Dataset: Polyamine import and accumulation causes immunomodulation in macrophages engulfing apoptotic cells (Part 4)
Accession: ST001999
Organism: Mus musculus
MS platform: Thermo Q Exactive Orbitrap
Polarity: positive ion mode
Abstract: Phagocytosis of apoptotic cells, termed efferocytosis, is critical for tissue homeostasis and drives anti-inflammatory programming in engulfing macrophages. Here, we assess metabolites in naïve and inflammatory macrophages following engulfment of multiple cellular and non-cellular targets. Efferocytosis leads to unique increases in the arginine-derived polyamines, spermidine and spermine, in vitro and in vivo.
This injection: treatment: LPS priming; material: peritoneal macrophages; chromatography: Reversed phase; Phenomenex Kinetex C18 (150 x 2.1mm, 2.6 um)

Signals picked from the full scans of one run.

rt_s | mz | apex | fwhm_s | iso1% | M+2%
213 | 156.077 | 3.1e5 | 7 | - | -
213 | 149.082 | 3.0e5 | 6 | 7 | -
213 | 108.056 | 2.9e5 | 6 | - | -
213 | 111.056 | 2.8e5 | 7 | - | -
213 | 107.061 | 2.7e5 | 7 | 7 | 13
213 | 143.081 | 2.5e5 | 15 | - | -
213 | 148.087 | 2.4e5 | 8 | 11 | 9
213 | 134.071 | 2.2e5 | 2 | - | -
213 | 114.066 | 2.2e5 | 7 | - | -
213 | 142.061 | 2.2e5 | 8 | 6 | -
213 | 154.061 | 2.1e5 | 31 | - | -
213 | 73.040 | 2.1e5 | 3 | - | -
213 | 97.040 | 2.1e5 | 25 | - | -
213 | 103.051 | 2.0e5 | 7 | - | -
213 | 177.113 | 1.9e5 | 28 | - | -
213 | 200.093 | 1.9e5 | 2 | 12 | -
213 | 116.058 | 1.9e5 | 6 | - | -
213 | 112.063 | 1.8e5 | 15 | - | -
213 | 160.074 | 1.8e5 | 3 | - | -
213 | 167.092 | 1.8e5 | 27 | 10 | -
213 | 141.066 | 1.8e5 | 29 | - | -
213 | 158.092 | 1.8e5 | 2 | - | -
213 | 175.097 | 1.7e5 | 2 | - | -
213 | 153.089 | 1.7e5 | 14 | 9 | -
213 | 182.985 | 1.7e5 | 1 | - | -
213 | 133.061 | 1.7e5 | 6 | - | -
213 | 115.087 | 1.7e5 | 3 | - | -
213 | 150.066 | 1.7e5 | 2 | - | -
213 | 129.066 | 1.6e5 | 14 | - | -
213 | 127.050 | 1.6e5 | 29 | - | -
213 | 92.035 | 1.4e5 | 3 | - | -
213 | 116.082 | 1.4e5 | 3 | - | -
213 | 180.076 | 1.3e5 | 1 | - | -
213 | 82.042 | 1.3e5 | 7 | - | -
213 | 151.098 | 1.2e5 | 8 | - | -
213 | 135.066 | 1.2e5 | 8 | - | -
213 | 156.040 | 1.2e5 | 7 | - | -
213 | 202.108 | 1.2e5 | 15 | - | -
213 | 218.103 | 1.2e5 | 9 | - | -
213 | 149.095 | 1.2e5 | 3 | - | -
213 | 73.053 | 1.2e5 | 7 | - | -
213 | 174.090 | 1.2e5 | 1 | - | -
213 | 136.050 | 1.2e5 | 5 | - | -
213 | 158.081 | 1.1e5 | 8 | - | -
213 | 181.108 | 1.0e5 | 7 | - | -
213 | 164.082 | 9.5e4 | 2 | - | -
213 | 70.066 | 9.4e4 | 22 | - | -
213 | 176.105 | 9.3e4 | 8 | - | -
213 | 168.076 | 9.2e4 | 6 | - | -
213 | 391.283 | 9.2e4 | 3 | 34 | -
213 | 88.040 | 9.2e4 | 7 | - | -
213 | 131.045 | 8.7e4 | 3 | - | -
213 | 137.071 | 8.2e4 | 1 | - | -
213 | 132.056 | 8.2e4 | 1 | - | -
213 | 114.055 | 8.2e4 | 14 | - | -
213 | 220.119 | 8.0e4 | 22 | - | -
213 | 146.071 | 8.0e4 | 1 | - | -
213 | 153.113 | 7.9e4 | 21 | - | -
213 | 160.096 | 7.9e4 | 7 | - | -
213 | 86.037 | 7.8e4 | 5 | - | -
213 | 118.065 | 7.7e4 | 2 | - | -
213 | 121.076 | 7.6e4 | 2 | - | -
213 | 172.071 | 7.5e4 | 7 | - | -
213 | 181.072 | 7.5e4 | 8 | - | -
213 | 111.079 | 7.3e4 | 6 | - | -
213 | 198.087 | 7.2e4 | 7 | - | -
213 | 144.065 | 6.9e4 | 14 | - | -
213 | 178.084 | 6.9e4 | 7 | - | -
213 | 170.055 | 6.9e4 | 2 | - | -
213 | 166.061 | 6.9e4 | 14 | - | -
213 | 160.087 | 6.8e4 | 3 | - | -
213 | 133.076 | 6.6e4 | 3 | - | -
213 | 125.095 | 6.6e4 | 15 | - | -
213 | 126.079 | 6.5e4 | 11 | - | -
213 | 109.040 | 6.4e4 | 6 | - | -
213 | 183.087 | 6.2e4 | 5 | - | -
213 | 193.072 | 6.2e4 | 6 | - | -
213 | 145.061 | 6.1e4 | 12 | - | -
213 | 128.082 | 6.1e4 | 6 | - | -
213 | 133.063 | 6.0e4 | 2 | - | -
213 | 195.087 | 5.9e4 | 13 | - | -
213 | 188.092 | 5.8e4 | 2 | - | -
213 | 211.082 | 5.8e4 | 2 | - | -
213 | 82.066 | 5.7e4 | 3 | - | -
213 | 128.071 | 5.4e4 | 11 | - | -
213 | 151.061 | 5.3e4 | 2 | - | -
213 | 127.074 | 5.0e4 | 5 | - | -
213 | 197.066 | 4.9e4 | 1 | - | -
213 | 162.090 | 4.9e4 | 21 | - | -
213 | 148.050 | 4.8e4 | 2 | - | -
213 | 142.097 | 4.6e4 | 7 | - | -
213 | 130.050 | 4.5e4 | 25 | - | -
213 | 158.056 | 4.2e4 | 2 | - | -
213 | 225.097 | 4.2e4 | 6 | - | -
213 | 108.069 | 4.2e4 | 29 | - | -
213 | 130.061 | 4.1e4 | 11 | - | -
213 | 190.108 | 4.1e4 | 2 | - | -
213 | 119.045 | 4.0e4 | 3 | - | -
213 | 128.045 | 4.0e4 | 5 | - | -
213 | 126.030 | 3.9e4 | 2 | - | -
213 | 167.129 | 3.8e4 | 2 | - | -
213 | 207.087 | 3.8e4 | 3 | - | -
213 | 164.118 | 3.7e4 | 2 | - | -
213 | 178.108 | 3.7e4 | 13 | - | -
213 | 66.035 | 3.6e4 | 5 | - | -
213 | 125.058 | 3.4e4 | 6 | - | -
213 | 207.124 | 3.4e4 | 13 | - | -
213 | 125.035 | 3.4e4 | 15 | - | -
213 | 116.046 | 3.3e4 | 6 | - | -
213 | 178.097 | 3.2e4 | 5 | - | -
213 | 155.069 | 3.2e4 | 3 | - | -
213 | 187.126 | 2.9e4 | 19 | - | -
213 | 70.029 | 2.6e4 | 3 | - | -
213 | 144.102 | 2.6e4 | 3 | - | -
213 | 191.129 | 2.2e4 | 5 | - | -
213 | 123.079 | 9.7e5 | 29 | - | -
213 | 96.056 | 5.4e5 | 29 | 5 | -
213 | 94.053 | 3.0e5 | 35 | 6 | -
213 | 82.053 | 2.8e5 | 18 | - | -
213 | 128.058 | 1.9e5 | 31 | - | -
213 | 146.081 | 7.4e4 | 15 | - | -
213 | 114.068 | 4.5e4 | 14 | - | -
213 | 168.125 | 3.2e4 | 3 | - | -
213 | 186.087 | 2.9e4 | 5 | - | -
214 | 106.050 | 3.6e4 | 6 | - | -
214 | 114.079 | 3.4e4 | 6 | - | -
215 | 124.083 | 8.9e4 | 5 | - | -
215 | 254.823 | 2.3e4 | 10 | - | -
215 | 385.177 | 2.3e4 | 9 | - | -
215 | 106.001 | 2.7e4 | 12 | - | -
215 | 130.097 | 2.4e4 | 8 | - | -
215 | 208.890 | 2.3e4 | 9 | - | -
215 | 181.084 | 2.3e4 | 15 | - | -
216 | 198.106 | 4.0e4 | 8 | - | -
216 | 204.124 | 2.2e4 | 7 | - | -
216 | 125.054 | 5.9e4 | 7 | - | -
216 | 132.056 | 5.4e4 | 4 | - | -
216 | 117.022 | 3.1e4 | 7 | - | -
216 | 110.035 | 2.7e4 | 3 | - | -
216 | 131.118 | 2.6e4 | 14 | - | -
216 | 170.092 | 2.8e4 | 3 | - | -
216 | 114.103 | 2.5e4 | 14 | - | -
217 | 74.061 | 8.2e5 | 2 | - | -
217 | 124.083 | 1.2e5 | 8 | - | -
217 | 113.067 | 8.2e4 | 10 | - | -
217 | 113.054 | 4.2e4 | 7 | - | -
217 | 172.096 | 2.4e4 | 21 | - | -
217 | 71.061 | 1.2e6 | 1 | - | -
218 | 198.862 | 5.8e4 | 10 | - | -
218 | 250.177 | 3.0e4 | 3 | - | -
219 | 140.903 | 5.0e4 | 13 | - | -
219 | 96.922 | 3.1e4 | 6 | - | -
219 | 179.933 | 2.7e4 | 4 | - | -
219 | 101.067 | 6.1e5 | 2 | - | -
219 | 100.076 | 7.8e4 | 3 | - | -
219 | 86.037 | 7.1e4 | 2 | - | -
219 | 155.129 | 3.2e4 | 3 | - | -
220 | 85.077 | 1.3e6 | 7 | 4 | -
220 | 112.051 | 9.5e5 | 7 | - | -
220 | 74.061 | 6.8e5 | 2 | - | -
220 | 100.060 | 3.0e5 | 5 | - | -
220 | 107.071 | 3.9e4 | 6 | - | -
220 | 192.124 | 2.5e4 | 5 | - | -
220 | 113.077 | 2.5e4 | 3 | - | -
220 | 130.097 | 2.3e4 | 3 | - | -
221 | 101.067 | 7.0e5 | 5 | - | -
221 | 96.069 | 2.0e5 | 7 | - | -
221 | 100.067 | 1.1e5 | 7 | - | -
221 | 86.037 | 6.2e4 | 3 | - | -
221 | 98.080 | 5.9e4 | 2 | - | -
221 | 72.067 | 2.8e4 | 9 | - | -
221 | 73.066 | 2.8e4 | 22 | - | -
221 | 702.212 | 1.8e5 | 3 | 62 | 51
221 | 707.167 | 7.0e4 | 3 | 68 | 47
221 | 730.242 | 3.0e4 | 2 | - | -
222 | 107.061 | 1.8e5 | 5 | - | -
222 | 124.051 | 9.2e5 | 4 | - | -
222 | 191.092 | 1.1e5 | 4 | - | -
222 | 132.056 | 8.2e4 | 4 | - | -
222 | 147.066 | 7.1e4 | 2 | - | -
222 | 159.066 | 6.7e4 | 3 | - | -
222 | 204.088 | 5.4e4 | 2 | - | -
222 | 187.097 | 4.2e4 | 3 | - | -
222 | 206.103 | 3.7e4 | 3 | - | -
222 | 176.082 | 3.6e4 | 1 | - | -
222 | 174.077 | 3.5e4 | 3 | - | -
222 | 160.087 | 3.5e4 | 2 | - | -
222 | 110.084 | 3.3e4 | 3 | - | -
222 | 133.051 | 3.0e4 | 7 | - | -
222 | 189.077 | 2.9e4 | 3 | - | -
222 | 133.076 | 2.7e4 | 8 | - | -
222 | 114.079 | 2.5e4 | 5 | - | -
222 | 118.065 | 2.4e4 | 5 | - | -
222 | 170.092 | 2.4e4 | 4 | - | -
222 | 153.065 | 2.3e4 | 7 | - | -
222 | 100.060 | 2.2e5 | 1 | - | -
222 | 106.051 | 2.2e4 | 4 | - | -
223 | 122.071 | 1.0e6 | 3 | - | -
223 | 130.097 | 2.7e4 | 2 | - | -
223 | 178.116 | 2.6e4 | 11 | - | -
